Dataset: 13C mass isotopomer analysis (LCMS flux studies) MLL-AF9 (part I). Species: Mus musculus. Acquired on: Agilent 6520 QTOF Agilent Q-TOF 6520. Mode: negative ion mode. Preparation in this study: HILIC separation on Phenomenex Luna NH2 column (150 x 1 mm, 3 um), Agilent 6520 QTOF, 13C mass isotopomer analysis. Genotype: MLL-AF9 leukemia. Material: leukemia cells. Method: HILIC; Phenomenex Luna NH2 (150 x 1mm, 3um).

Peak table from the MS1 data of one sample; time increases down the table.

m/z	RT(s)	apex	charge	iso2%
676.536	122	1.8e3	-	-
515.426	122	1.5e3	-	-
795.595	122	1.4e3	-	-
923.511	122	1.3e3	-	-
673.523	123	5.1e3	-	-
703.573	123	4.8e3	-	-
796.564	123	4.6e3	1	57
599.367	123	3.8e3	-	-
820.623	123	3.7e3	-	-
605.478	123	3.2e3	1	-
652.518	123	2.2e3	-	-
717.608	123	1.8e3	-	-
713.622	123	1.7e3	-	-
794.572	123	1.6e3	-	-
569.368	123	1.6e3	-	-
623.406	123	1.3e3	-	-
844.632	124	4.5e3	-	-
711.469	124	3.5e3	-	-
634.510	124	2.7e3	-	-
637.510	124	1.5e3	-	-
379.268	125	5.5e3	1	50
635.508	125	2.0e3	-	-
470.315	125	1.8e3	-	-
501.411	125	1.5e3	-	-
646.610	126	3.5e3	1	-
483.359	126	1.6e3	-	-
620.597	126	1.4e3	-	-
862.649	126	1.2e3	1	-
694.654	127	5.7e3	1	-
115.076	127	3.5e3	-	-
713.596	127	1.8e3	-	-
428.309	127	1.4e3	-	-
297.046	127	1.4e3	-	-
833.618	127	1.3e3	-	-
872.182	128	3.3e3	1	-
617.485	128	3.0e3	-	-
377.291	128	2.7e3	-	-
372.303	128	2.2e3	-	-
523.355	128	1.6e3	-	-
574.493	128	1.4e3	-	-
737.338	129	5.9e3	1	71
600.372	129	1.9e3	-	-
531.320	129	1.7e3	-	-
693.642	130	5.5e3	-	-
712.629	130	3.2e3	-	-
388.159	130	1.6e3	-	-
729.584	130	1.6e3	-	-
433.141	130	1.3e3	-	-
454.341	130	1.3e3	-	-
435.328	131	5.9e3	1	-
848.673	131	5.1e3	-	-
696.644	131	3.2e3	-	-
424.790	131	2.2e3	-	-
457.345	131	1.9e3	-	-
406.309	131	1.5e3	-	-
789.616	131	1.3e3	-	-
691.613	132	5.2e3	-	-
805.989	132	5.2e3	-	-
734.579	132	5.0e3	-	-
735.575	132	5.0e3	1	-
211.132	132	3.1e3	-	-
755.553	132	2.8e3	1	-
958.974	132	2.3e3	-	-
591.317	132	2.1e3	-	-
731.573	132	2.1e3	-	-
717.594	132	2.0e3	-	-
601.366	132	1.7e3	-	-
509.364	132	1.6e3	-	-
392.265	132	1.5e3	-	-
761.588	132	1.3e3	-	-
705.992	132	1.3e3	-	-
709.509	133	4.0e3	-	-
828.583	133	2.0e3	-	-
639.523	133	1.8e3	-	-
470.321	133	1.7e3	-	-
738.561	133	1.4e3	-	-
705.551	134	6.1e3	-	-
715.597	134	2.5e3	-	-
697.633	134	1.7e3	-	-
798.554	134	1.7e3	-	-
739.553	134	1.6e3	1	-
831.601	134	1.4e3	-	-
359.118	135	6.2e3	-	-
705.560	135	5.7e3	-	-
614.565	135	5.2e3	-	-
707.604	135	3.8e3	-	-
617.499	135	3.3e3	-	-
426.790	135	2.9e3	-	-
821.645	135	2.8e3	-	-
645.576	135	2.5e3	-	-
698.628	135	2.3e3	-	-
747.378	135	1.6e3	-	-
471.114	135	1.3e3	-	-
775.612	135	1.3e3	-	-
614.558	136	5.6e3	-	-
751.572	136	5.1e3	1	-
474.385	136	4.8e3	-	-
397.093	136	4.6e3	1	-
390.829	136	4.4e3	-	-
388.830	136	4.0e3	-	-
